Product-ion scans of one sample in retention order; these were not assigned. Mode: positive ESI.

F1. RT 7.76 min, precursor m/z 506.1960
318.1320	100
336.1660	25
189.1281	25
319.0880	18
171.0721	14
431.1490	10
290.0781	5
488.1370	4
273.1251	3
337.1561	3

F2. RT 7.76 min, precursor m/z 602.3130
585.2520	100
528.2750	69
557.3130	61
517.1821	56
415.1821	44
457.2220	42
586.3060	34
558.2711	33
518.1761	24
529.2451	22

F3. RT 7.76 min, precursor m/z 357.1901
244.1140	100
311.2001	83
164.1211	70
312.1801	25
245.0500	23
210.1240	17
198.1051	12
165.0941	11
135.1281	8
141.1331	6

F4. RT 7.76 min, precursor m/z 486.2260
438.2230	100
468.1281	68
343.1761	14
371.1490	11
439.1960	6
469.1140	5
353.1620	4
325.1170	3
344.1960	3
323.0661	3

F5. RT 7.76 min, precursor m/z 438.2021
295.1301	100
323.1410	55
296.1311	20
324.0670	11
341.1671	3
291.2340	2

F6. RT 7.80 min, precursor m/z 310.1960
292.1581	100
293.1540	74
275.1071	39
249.0591	12
267.0981	12
294.1580	11
276.0530	10
281.1190	7
159.0601	5
154.1081	3

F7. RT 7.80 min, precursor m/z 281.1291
152.0921	100
130.0841	67
263.1631	46
150.0381	33
264.1111	11
153.0570	9
249.0981	6
122.1130	5
150.9521	4
275.0581	4

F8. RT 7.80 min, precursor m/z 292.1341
275.1170	100
249.0480	13
276.0791	12
263.1281	9
176.0761	7
163.1041	5
163.9930	4
175.0980	4
265.1011	3
278.0410	3

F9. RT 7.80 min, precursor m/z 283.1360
239.0850	100
265.0771	25
211.1021	23
247.0831	21
235.1431	19
240.0440	19
223.1320	11
236.0871	5
266.0790	5
248.0651	5

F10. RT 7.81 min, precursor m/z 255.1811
237.0901	100
225.1281	69
168.9851	41
199.0911	37
186.9661	34
150.9030	28
219.0980	27
227.0700	27
228.0951	26
238.0500	26

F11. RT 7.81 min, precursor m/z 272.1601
255.1481	100
253.1161	53
254.0871	50
215.0560	48
202.1831	33
244.1450	25
211.9960	23
245.1420	18
243.2521	17
257.0201	15

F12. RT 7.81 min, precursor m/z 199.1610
86.1021	100
136.0981	37
153.1370	27
154.0751	18
171.1110	18
181.1561	16
143.0381	10
172.0271	5
68.0451	4
114.0560	3

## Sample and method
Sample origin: Trichophyton erinacei
Instrument: Orbitrap Fusion
Extract: HP-20 resin, acetone eluate
Material: culture broth extract
Strain: IMI 101051
Medium: Sabouraud dextrose broth
Title: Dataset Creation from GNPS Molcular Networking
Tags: Hedgehog, Trichophyton, Benzylpenicillin
Accession: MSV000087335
